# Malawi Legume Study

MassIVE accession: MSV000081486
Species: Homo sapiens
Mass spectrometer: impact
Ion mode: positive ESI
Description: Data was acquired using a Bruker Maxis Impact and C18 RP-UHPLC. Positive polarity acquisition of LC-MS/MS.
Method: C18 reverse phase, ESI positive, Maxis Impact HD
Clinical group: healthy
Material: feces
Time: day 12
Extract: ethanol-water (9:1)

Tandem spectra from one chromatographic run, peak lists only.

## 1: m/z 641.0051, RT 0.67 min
168.9800 14
215.0346 19
247.9294 19
254.9195 21
288.9455 19
309.0776 17
336.0490 13
359.6724 22
373.4511 15
383.4329 16
417.0231 14
441.9762 24
444.9659 20
461.4176 31
461.9885 16
476.1598 14
481.9312 20
487.1889 13
512.0284 19
521.8948 27
528.2630 18
550.3528 14
576.7840 14
584.9326 17
595.9241 16
601.9515 14
602.0247 77
603.0436 15
615.9948 15
622.0768 32
639.2040 12
641.0034 100

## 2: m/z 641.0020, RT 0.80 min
178.9772 16
234.9128 17
239.0292 34
248.0416 19
258.9809 36
357.9569 27
376.9532 25
400.9172 16
408.4859 39
411.0034 26
425.0031 19
432.0022 21
441.0283 31
454.9880 22
460.4689 16
467.9762 18
477.9568 16
480.9809 19
504.0195 17
514.4150 20
515.8906 24
531.0747 17
540.0159 17
542.1138 17
579.6567 19
579.9682 22
581.9505 34
582.0138 21
595.4975 23
597.0687 16
598.9656 22
602.0190 69
620.1181 19
620.7782 22
629.0096 18
640.9958 100

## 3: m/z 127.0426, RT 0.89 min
74.9713 4
81.0135 4
81.0717 4
84.9601 38
102.9674 17
109.0226 4
109.0627 6
117.0556 5
124.0335 7
127.0390 100

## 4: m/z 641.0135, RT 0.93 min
101.9656 62
136.0764 23
184.9489 21
235.0890 22
241.9172 22
246.9284 50
248.9862 41
290.9240 22
312.9337 21
318.0625 33
331.2128 22
355.8310 22
371.0915 27
373.8509 26
373.9690 23
386.0429 23
397.0464 21
397.9618 22
410.1114 24
421.0058 24
424.7722 36
452.4933 21
460.9824 21
461.1049 25
475.9481 30
486.2297 24
487.9461 49
524.0922 22
527.4854 24
578.5754 32
579.7571 25
602.0137 100
604.0116 25
604.1042 36
637.9581 24
641.0042 98

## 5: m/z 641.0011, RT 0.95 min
204.9502 22
243.9355 21
243.9856 22
260.9312 14
263.1342 15
271.0324 17
325.1536 21
327.9281 19
332.2141 15
337.2032 17
360.0000 21
400.8877 20
407.1388 20
417.9218 22
419.9652 16
421.0817 21
476.0696 24
479.9811 18
483.1214 17
491.3631 17
492.5777 29
492.9259 14
505.4541 22
514.9106 16
522.5243 22
530.9996 18
537.9532 25
541.9793 28
551.0681 15
575.1187 16
582.0012 15
587.4531 18
601.8509 19
602.0191 32
622.0227 18
640.9924 100

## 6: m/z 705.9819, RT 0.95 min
86.0964 7
125.0976 7
189.9546 7
220.9309 7
246.9206 5
267.9785 8
271.9160 7
325.0515 7
331.9556 5
355.0731 7
377.0130 8
424.9112 6
427.9810 5
441.7898 6
453.7997 5
469.1787 7
496.8067 5
502.4599 8
518.9781 6
567.1369 6
570.0842 7
575.9612 5
584.1870 10
600.4816 8
600.6407 5
601.9368 7
601.9802 5
603.0234 7
623.0296 6
627.7742 5
634.3229 6
644.0091 100
644.4901 7
645.0155 21
656.9390 5
705.9755 13

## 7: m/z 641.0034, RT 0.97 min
204.9848 14
233.9368 12
233.9733 18
250.9091 11
283.0838 14
306.0266 17
306.8738 14
331.9499 19
332.1347 16
336.1577 17
356.0300 12
359.9592 16
374.9098 12
384.0363 16
388.3164 20
388.9969 15
449.9334 14
453.0121 13
454.9709 14
501.9806 15
521.8895 20
545.2671 11
555.0066 13
562.0201 13
564.4777 18
580.0027 19
582.0113 14
584.1955 15
599.9596 11
602.0239 63
604.0389 13
606.1241 15
622.0291 28
622.0646 23
636.1875 13
641.0091 100

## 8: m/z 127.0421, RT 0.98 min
84.9597 100
85.0268 10
102.9628 11
109.0297 8
110.0585 10
111.8442 6
120.9820 9
125.0804 10
127.0396 73

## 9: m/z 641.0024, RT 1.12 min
121.0306 12
180.9508 13
209.9551 23
210.9181 19
211.0472 15
235.0036 15
244.9228 15
269.9370 15
287.9568 14
288.9384 12
327.9959 24
344.9374 18
373.9630 13
393.9929 16
394.9529 21
395.4339 16
396.9650 13
405.4255 17
433.9991 19
441.0318 17
455.5225 24
456.0009 15
464.8140 22
479.8867 16
508.9689 12
517.9387 17
518.0139 12
522.6458 13
539.0632 13
539.9725 12
552.9265 24
592.8665 21
602.0161 50
602.5595 19
637.9738 15
641.0036 100

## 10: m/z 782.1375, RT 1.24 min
143.0636 8
144.0822 100
145.0765 18
161.0180 12
161.1095 73
162.0917 7
162.1047 8
180.9151 7
225.1181 10
295.8842 8
332.9446 7
340.9427 8
348.0431 8
374.9075 10
386.0123 7
399.9055 9
407.0633 7
413.9785 9
441.4095 9
468.4687 11
477.9810 16
503.1241 8
510.9811 7
514.8536 6
524.9284 9
532.6356 8
540.8876 8
552.0134 9
577.6959 8
579.9902 8
622.0194 28
641.2690 12
644.0095 14
693.6325 8
736.5802 7
780.1046 8

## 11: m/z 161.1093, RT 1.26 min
84.9620 9
86.0981 8
97.9635 6
114.9455 7
127.0204 5
129.9469 4
144.0799 100
149.0283 5
152.0048 7

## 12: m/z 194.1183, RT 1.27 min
84.0790 14
135.0431 30
136.0540 8
136.0856 11
145.0698 5
153.0918 6
154.9707 9
166.9841 6
169.9803 8
170.9739 21
172.0773 10
181.0353 7
187.9966 7
194.1200 100

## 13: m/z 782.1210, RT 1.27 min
117.0615 9
144.0811 81
145.0817 11
161.1068 100
162.1133 9
172.0148 10
253.9388 6
254.9255 7
326.0365 6
331.9158 6
352.9101 6
363.1006 6
387.0436 8
407.0049 8
413.4412 12
430.8764 6
445.9716 9
454.0092 7
477.9896 6
484.8676 6
490.8130 6
499.2668 6
572.0445 8
608.2482 8
621.1128 10
622.0309 35
622.0855 11
623.0358 17
641.9359 6
643.9943 12
644.0360 10
670.8831 6
672.9066 6
683.1279 8
695.4388 8
735.4473 7

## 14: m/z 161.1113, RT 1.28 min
97.0653 9
97.9682 8
113.9639 6
120.9808 9
128.0634 6
139.9745 10
141.9314 9
143.0698 6
144.0534 14
144.0811 100
145.0851 16
149.9859 5
154.9970 6
159.0568 7
161.1149 9

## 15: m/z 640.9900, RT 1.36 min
190.9874 19
247.9380 17
249.8965 29
254.9333 27
266.0233 24
280.0937 20
317.1449 17
324.9181 22
331.9445 23
344.9007 23
378.9949 21
383.0742 23
393.3998 49
415.2405 37
416.0067 29
424.0273 16
471.3474 38
516.7119 44
521.9966 17
534.9853 20
542.9196 17
543.0173 19
547.0450 16
561.8265 21
561.9937 25
562.3242 21
567.7327 16
575.4855 20
583.4672 44
590.9135 31
602.0240 100
603.0195 26
618.9745 33
622.0214 16
623.1970 25
625.1605 23

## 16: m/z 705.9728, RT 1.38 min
84.9080 5
84.9585 6
144.9918 5
167.0278 6
228.9687 6
306.9428 5
341.9793 4
368.9251 7
388.7904 4
389.0644 5
420.8681 8
444.8711 5
496.4970 9
512.5986 7
518.8795 5
529.7659 4
536.9952 7
541.1114 5
566.1141 7
596.3456 5
602.0258 17
602.9967 6
603.0336 4
607.0852 5
622.0125 5
622.0474 5
629.7516 5
644.0135 100
645.0215 20
646.0157 10
649.1671 4
651.9054 4
655.9608 5
659.9359 4
665.9633 8
705.9814 30

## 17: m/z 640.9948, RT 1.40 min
259.9821 14
268.9253 16
271.9606 15
285.1722 33
310.1369 19
317.9032 15
339.2330 31
353.0551 16
370.9629 16
383.9305 17
386.8848 15
413.9855 14
414.9730 19
436.9619 17
445.0935 15
468.8506 16
480.8963 22
487.9161 19
499.9896 31
501.7586 19
515.9243 14
521.9836 16
537.9897 18
541.9813 23
547.3849 20
565.6692 30
589.4557 18
597.8955 22
600.8223 15
602.0242 100
623.0323 14
641.0004 38

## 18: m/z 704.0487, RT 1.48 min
83.0109 5
212.0457 4
242.8165 7
267.9374 6
286.8711 8
289.0274 5
323.9016 5
326.9518 5
341.1900 4
344.0852 5
401.0935 7
405.0201 5
419.9414 5
420.1866 4
425.0922 4
451.8622 4
474.9104 4
474.9630 4
497.6858 5
507.2531 4
511.7881 5
518.0067 9
540.9482 5
566.8397 4
577.8090 4
582.0247 4
591.3686 4
602.0035 3
602.0322 4
627.0651 3
630.9443 4
633.7789 4
644.0106 100
645.0057 14
646.0129 4
677.9928 5

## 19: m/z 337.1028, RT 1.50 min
145.0478 2
150.0925 2
158.0088 2
163.0027 5
169.0765 3
185.0175 3
193.1006 3
200.0288 3
217.1314 4
224.0565 3
244.9122 3
273.0201 4
282.0236 2
282.9751 2
283.0340 2
285.0310 3
300.0403 4
301.9694 2
310.0309 2
319.1728 2
319.9773 2
320.9206 3
322.9068 3
324.3131 2
326.9248 3
337.1046 100

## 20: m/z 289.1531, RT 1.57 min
117.0536 10
141.0085 5
163.0051 8
173.0102 6
174.9038 7
177.0106 10
183.0877 9
210.0430 6
220.9287 6
228.0709 6
244.9787 8
245.0519 9
249.0306 8
282.1604 8
287.0528 7
289.1568 100

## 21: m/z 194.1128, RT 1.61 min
125.0314 87
134.0886 51
135.0421 100
147.0593 45
151.0906 34
152.9556 45
172.0331 45
172.0775 40
191.0229 38

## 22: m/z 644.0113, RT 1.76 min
197.0592 1
246.9925 2
267.9395 2
286.9763 2
303.1505 2
330.9698 2
337.0456 2
341.1046 2
351.9819 2
373.9594 3
431.9297 2
435.0727 1
452.0318 3
456.7892 2
467.1587 2
472.8651 2
480.2161 1
484.1213 2
517.4861 2
517.6729 2
521.9875 2
529.1641 2
555.5264 2
576.0380 1
599.6210 2
602.0306 3
603.0137 3
611.2705 2
613.5085 1
623.1696 1
631.0010 2
640.9440 2
641.0033 11
641.2668 2
641.5131 5
644.0088 100

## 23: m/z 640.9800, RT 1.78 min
268.9292 40
274.8100 42
298.9739 42
300.1316 46
305.1394 40
311.0419 35
327.9673 29
333.0847 51
337.2105 32
371.9658 32
374.9427 31
378.1016 32
394.0216 51
397.9832 48
412.9178 32
415.9392 46
444.2359 38
463.1252 32
466.3642 38
471.0283 55
477.0011 40
479.9954 38
517.0565 37
519.5644 49
521.9639 34
541.0113 31
542.0038 35
568.7512 35
572.1182 35
582.0089 38
597.8550 32
602.0054 100
602.0494 72
603.0289 60
617.9615 29
637.9532 46

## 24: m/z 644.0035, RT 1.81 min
120.9776 3
171.9434 3
228.9186 4
241.8833 3
248.9734 6
249.0099 3
275.1480 3
277.9343 4
283.1603 5
283.8883 3
285.0710 4
314.9596 5
337.1042 3
352.9483 5
370.8896 3
379.1406 5
393.1640 4
398.1877 3
431.9709 4
437.0897 5
439.9231 3
442.0294 3
521.0314 3
523.5326 3
553.5103 4
562.0255 3
582.0236 10
585.2137 3
597.6380 3
597.7145 3
602.0306 10
603.0186 3
618.9187 5
640.9986 16
641.4971 12
644.0112 100

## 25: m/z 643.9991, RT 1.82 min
101.9902 3
170.0641 3
214.9122 2
224.9469 2
225.9686 2
229.0762 3
243.9326 2
245.0527 2
265.9253 2
266.1172 2
274.9337 2
316.9443 4
377.3543 2
381.9398 2
383.9146 2
434.0338 2
458.9796 2
485.2580 2
509.1367 2
515.3890 3
521.9774 2
540.9515 2
544.6393 2
556.0282 2
565.5015 2
582.5049 4
595.0732 2
601.2715 2
601.7626 2
602.0189 13
603.0225 2
622.0351 4
640.9174 2
640.9986 7
641.5133 6
644.0079 100

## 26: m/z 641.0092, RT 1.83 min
183.0763 10
190.0485 12
203.0264 19
222.9852 11
272.0039 12
317.9395 11
330.9590 13
348.8983 16
348.9474 13
349.2193 12
350.9397 19
361.0627 13
395.9575 12
397.8712 13
401.0956 18
401.4807 13
402.9121 12
440.8778 10
444.9493 10
453.9849 15
457.9808 12
479.9540 14
502.0690 11
507.5453 14
519.8557 19
577.9244 16
584.2697 19
600.7593 14
601.9323 12
602.0295 44
603.0261 21
616.9313 13
622.0250 15
622.9648 14
637.9662 17
641.0179 100

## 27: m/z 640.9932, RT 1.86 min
207.9522 33
226.9768 31
229.1486 38
254.0248 49
263.0827 49
264.9334 30
285.9529 41
287.9457 36
311.9509 34
324.0298 38
330.0253 33
335.8874 33
365.1367 43
371.9770 36
388.9008 46
390.0815 39
390.9301 62
413.9751 30
421.0841 36
439.9868 34
453.8906 34
497.9841 57
506.9568 36
517.0062 33
518.5224 44
529.2025 41
542.0019 38
559.4179 46
571.2730 39
579.9480 57
582.0163 98
602.0242 100
602.8992 33
603.0273 67
604.3686 38
637.9537 34

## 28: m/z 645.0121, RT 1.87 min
85.9241 11
105.0321 13
185.0281 17
187.1137 13
209.9741 12
214.1581 12
228.9201 17
232.9265 11
244.9219 10
245.9183 20
298.9095 10
322.9661 18
331.9517 11
353.9484 12
360.0071 12
393.9660 18
413.9416 14
458.1461 10
465.2634 19
467.3771 13
484.4237 11
487.0953 10
502.4231 12
517.1498 12
529.0883 15
547.4725 12
599.3766 14
599.8860 15
608.1571 10
617.2297 11
619.9681 11
623.3859 10
641.5021 51
641.9964 15
643.0521 14
645.0194 100

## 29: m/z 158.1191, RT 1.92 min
78.9957 10
97.0660 18
97.0997 7
97.9697 6
98.9720 7
100.9837 11
106.9910 34
114.9734 20
124.9702 7
125.0047 45
133.9464 7
133.9833 10
135.9241 5
135.9455 7
140.9561 6
143.0162 9
152.9740 6
153.9538 6
158.1192 100

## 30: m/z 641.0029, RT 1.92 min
116.9857 14
165.1050 14
233.0566 16
241.0784 14
241.9933 21
244.9415 12
248.9801 14
270.9269 12
310.0266 12
316.9782 16
362.0312 16
370.9657 14
371.1072 12
371.9716 33
392.0405 22
393.2307 14
401.9173 14
406.0005 14
407.4724 20
430.9243 12
458.9309 17
461.8899 22
478.0083 19
482.8566 13
489.5066 20
492.3935 17
496.9593 20
562.0181 19
582.0103 27
582.5449 13
583.9098 12
602.0273 52
622.0288 37
637.9740 14
638.3082 14
641.0036 100

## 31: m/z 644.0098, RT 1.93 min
244.9309 2
286.9061 1
318.7905 1
323.0756 1
336.8484 2
339.2229 1
375.9600 2
379.4185 1
397.1506 1
438.9042 1
466.8534 1
471.0394 1
473.0040 1
475.5689 1
477.9824 1
485.1918 1
502.0072 2
517.9177 1
517.9953 1
525.0688 1
526.0083 1
538.8611 1
541.9890 1
575.7109 1
582.0443 1
601.4368 1
601.9836 1
602.0292 3
603.0200 1
619.0043 1
619.2043 1
629.7115 2
641.0040 15
641.5036 4
642.0079 5
644.0115 100

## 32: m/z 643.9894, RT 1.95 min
230.9284 22
240.9077 20
258.9480 20
284.1653 19
295.0659 24
318.7630 22
325.9153 17
327.0595 18
327.9975 28
331.7590 18
357.4313 19
371.9697 29
382.9376 19
402.3738 19
406.8570 22
431.5121 20
465.3435 24
476.3712 20
489.7568 21
511.0753 18
522.7042 29
551.4821 18
552.0659 22
553.8545 18
562.0042 18
591.0629 18
600.4536 20
601.9407 24
602.0217 77
622.0311 33
625.0694 26
639.9787 27
641.0037 100
641.2281 20
641.4889 25
642.0204 18

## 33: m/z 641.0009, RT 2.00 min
202.9598 27
212.9224 28
247.9338 26
281.1287 35
296.3275 28
303.0014 41
319.7960 27
350.2265 30
350.8768 30
358.9050 64
367.0901 31
375.0896 43
376.9590 26
377.9967 26
384.0989 27
417.4985 33
422.9151 24
432.6569 26
435.9818 47
466.8076 26
472.1327 34
475.6622 24
479.1666 38
481.1770 26
496.1509 33
498.5035 52
512.8857 27
540.0042 24
541.9875 24
554.5092 33
562.0137 28
567.8890 29
571.0994 29
602.0248 100
622.0487 34
625.0327 30

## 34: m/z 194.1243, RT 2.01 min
95.9742 24
116.0010 25
129.9467 19
135.0426 100
169.9660 29
174.0419 39
175.9666 27
191.8586 22

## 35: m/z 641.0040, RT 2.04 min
146.0618 12
191.9590 12
205.9890 17
230.9262 11
234.0988 9
274.9823 9
287.9849 9
290.9243 11
298.8878 12
306.0186 9
337.2135 12
340.9095 13
366.8773 13
391.9559 16
392.0068 18
398.9502 9
415.9333 13
430.8831 12
437.9755 9
439.0256 9
457.0009 9
463.6899 10
499.2432 9
509.8375 9
518.0060 10
521.0570 10
534.5589 12
537.0565 12
546.0938 10
577.8936 10
602.0197 39
621.9796 13
622.0340 18
635.1398 10
636.0781 13
641.0087 100

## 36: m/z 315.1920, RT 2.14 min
105.0338 25
122.1061 5
123.0824 7
127.0791 9
145.0945 7
149.0609 100
150.0483 7
153.0387 11
157.0643 14
182.9994 8
219.0157 7
220.1299 9
223.1516 5
237.1143 6
240.9830 7
248.0219 7
257.0678 6
266.0382 6
266.9213 6
269.1774 10
275.0215 9
275.1827 7
280.1305 10
285.9124 6
290.1059 12
291.0255 5
292.9230 11
292.9561 10
300.2665 6
308.9490 7
309.9873 7
313.2160 9
315.1917 57

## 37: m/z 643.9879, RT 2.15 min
107.0528 20
149.0679 33
208.9538 19
219.0208 24
225.9713 22
236.9809 16
250.0356 20
257.1322 18
260.9580 17
263.0848 23
288.9853 18
311.9492 21
317.9929 20
322.9961 21
326.0203 20
334.9504 16
346.0762 25
372.8787 22
403.0596 18
405.2494 18
451.0418 17
452.9854 16
505.0771 24
508.2665 34
508.5767 26
540.7585 34
541.9654 20
542.0176 23
549.8890 21
565.9240 18
598.4656 16
601.9883 34
602.0340 100
622.0410 27
640.9972 68
641.5059 33

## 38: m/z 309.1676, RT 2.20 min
114.0517 9
117.0741 10
155.0610 4
156.0092 10
159.0328 6
172.0084 5
178.9298 5
189.9960 6
198.9446 7
208.0109 6
209.1384 4
222.0448 7
228.0062 7
228.0351 11
230.0317 6
235.1253 6
240.1168 11
249.9776 6
259.0799 9
264.0253 5
264.9204 6
268.1978 5
269.9122 5
271.0408 6
273.1414 7
281.0255 8
287.0130 6
289.1589 5
292.1533 4
293.1461 6
299.0385 5
299.1707 5
309.1694 100

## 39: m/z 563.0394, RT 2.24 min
152.9770 3
185.0444 3
267.1601 4
285.1597 3
291.0061 4
292.9756 8
293.0170 100
294.0168 14
295.0093 10
311.0182 5
326.9958 4
443.1827 3
526.2359 3
539.6526 4
547.1932 4

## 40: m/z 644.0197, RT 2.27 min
147.0770 6
156.0147 6
159.0973 4
246.0742 4
248.0863 5
257.9225 5
265.9432 7
298.9883 6
311.1678 5
316.9635 4
343.0863 7
353.0394 4
379.1271 5
384.4629 5
391.1310 7
392.4345 5
397.9295 4
423.2261 4
448.4523 6
478.5020 5
494.1509 4
497.7008 5
509.4631 5
530.9565 4
545.0646 4
557.5683 4
580.4035 5
582.0059 8
593.1477 4
596.7635 5
597.9608 5
601.3666 4
602.0126 11
603.0184 6
641.0046 26
644.0143 100
